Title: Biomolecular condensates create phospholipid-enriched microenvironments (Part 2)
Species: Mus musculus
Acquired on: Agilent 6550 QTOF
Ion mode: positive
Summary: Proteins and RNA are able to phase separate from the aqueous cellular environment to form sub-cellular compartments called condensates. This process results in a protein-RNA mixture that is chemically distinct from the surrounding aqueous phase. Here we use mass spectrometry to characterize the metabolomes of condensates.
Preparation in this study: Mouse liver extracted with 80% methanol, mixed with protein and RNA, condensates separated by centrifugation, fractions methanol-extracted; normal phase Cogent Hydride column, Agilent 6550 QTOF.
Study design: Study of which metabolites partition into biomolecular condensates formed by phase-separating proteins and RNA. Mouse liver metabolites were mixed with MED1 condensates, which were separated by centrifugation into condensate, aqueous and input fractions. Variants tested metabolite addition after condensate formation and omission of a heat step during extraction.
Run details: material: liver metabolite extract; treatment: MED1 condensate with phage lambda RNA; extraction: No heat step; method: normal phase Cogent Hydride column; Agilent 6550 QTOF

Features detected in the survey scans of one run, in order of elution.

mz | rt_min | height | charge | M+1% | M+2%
991.1 | 26.73 | 1.4e4 | 1 | 38 | 30
348.1 | 26.73 | 5.3e3 | - | - | -
675.1 | 26.73 | 5.2e3 | - | - | -
46.1 | 26.76 | 1.2e4 | - | - | -
975.2 | 26.76 | 1.0e4 | - | - | -
646.1 | 26.76 | 9.2e3 | - | - | -
1006.1 | 26.78 | 8.0e3 | - | - | -
201.1 | 26.84 | 1.1e4 | - | - | -
121.1 | 26.84 | 1.0e4 | - | - | -
347.0 | 26.88 | 1.0e4 | - | - | -
676.1 | 26.88 | 1.0e4 | - | - | -
225.1 | 26.89 | 1.4e4 | - | - | -
204.1 | 26.93 | 1.3e4 | - | - | -
241.2 | 27.04 | 1.3e4 | - | - | -
227.2 | 27.04 | 1.2e4 | - | - | -
255.2 | 27.06 | 1.6e4 | - | - | -
269.2 | 27.06 | 1.2e4 | - | - | -
203.1 | 27.14 | 1.7e4 | - | - | -
968.1 | 27.21 | 1.6e4 | - | - | -
317.1 | 27.27 | 2.7e4 | - | - | -
239.1 | 27.27 | 1.7e4 | - | - | -
222.1 | 27.36 | 2.2e4 | - | - | -
342.2 | 27.41 | 1.8e4 | - | - | -
420.3 | 27.46 | 1.7e4 | - | - | -
317.1 | 27.47 | 1.7e4 | - | - | -
325.2 | 27.56 | 1.8e4 | - | - | -
310.1 | 27.64 | 1.8e4 | - | - | -
317.1 | 27.85 | 2.7e4 | - | - | -
310.1 | 28.23 | 2.0e4 | - | - | -
638.1 | 28.43 | 1.9e4 | - | - | -
